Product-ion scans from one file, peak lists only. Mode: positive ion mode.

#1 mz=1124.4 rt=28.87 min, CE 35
strong (>30%): 1105.7 1106.7
medium (5-30%): 604.6 848.4 851.6 864.2 894.8 921.5 960.7 961.8 977.7 978.6 995.7 1009.7 1050.9 1054.7 1107.7 1109.0

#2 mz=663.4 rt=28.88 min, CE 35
strong (>30%): 644.5 645.2 653.7 654.5
medium (5-30%): 512.9 535.2 585.0 586.3 587.4 594.6 598.6 599.2 605.4 646.2 647.4 650.5 651.7 655.2

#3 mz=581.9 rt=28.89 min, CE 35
strong (>30%): 564.2 572.4 573.1
medium (5-30%): 429.5 453.3 466.9 508.6 517.5 521.2 524.4 540.3 563.5 570.0 570.6 575.8
weak (<5%): 420.8 506.9 569.0

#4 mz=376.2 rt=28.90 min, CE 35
strong (>30%): 226.1 243.9 248.9 302.1 308.1 312.0 313.2 315.3 317.0 318.2 321.2 331.0 348.9 357.5 358.3 363.7 366.7 370.0

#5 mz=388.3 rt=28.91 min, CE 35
strong (>30%): 258.1 370.1 371.3 379.5 380.3 388.0
medium (5-30%): 277.9 298.2 314.4 317.2 319.3 325.6 332.2 333.1 343.4 361.0 370.7 373.6

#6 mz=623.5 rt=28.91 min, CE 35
strong (>30%): 605.4 606.4
medium (5-30%): 235.2 263.1 326.1 332.2 343.5 344.2 350.1 403.1 431.1 614.1 615.1
weak (<5%): 274.2 361.3 558.5 559.5 561.4

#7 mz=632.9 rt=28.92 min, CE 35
strong (>30%): 568.6 614.3 615.3 623.4 624.0
medium (5-30%): 490.4 504.3 505.2 554.6 564.0 571.2 572.5 574.5 588.2 616.4 618.3 620.3 632.9

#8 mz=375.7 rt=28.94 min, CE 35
strong (>30%): 270.0 301.1 307.0 311.1 315.0 357.3 363.5 369.6
medium (5-30%): 223.8 225.9 243.9 249.1 300.3 312.1 318.1 330.2 358.2 366.2

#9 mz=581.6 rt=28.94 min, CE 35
strong (>30%): 563.2 564.1 570.0 572.4 573.0 575.7
medium (5-30%): 345.2 508.2 510.0 517.7 537.6 538.3 541.6 561.9 565.3 569.3 571.7 573.9

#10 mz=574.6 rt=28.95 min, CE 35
strong (>30%): 434.3 513.5 565.2
medium (5-30%): 227.1 317.4 355.4 361.4 425.4 470.0 556.7 562.5 566.2
weak (<5%): 416.4 460.9 495.4 501.0 512.4 516.6

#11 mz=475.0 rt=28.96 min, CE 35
strong (>30%): 345.0 387.7 416.9 431.1 446.9 456.6 457.3 465.6 466.4 474.8
medium (5-30%): 347.0 357.0 361.5 383.0 402.0 418.9 430.2 432.9

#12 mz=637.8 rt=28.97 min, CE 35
strong (>30%): 514.9 628.2
medium (5-30%): 390.7 431.0 459.2 477.1 516.0 545.4 559.3 560.0 564.6 568.7 594.2 595.3 619.4 620.3 622.9 629.2
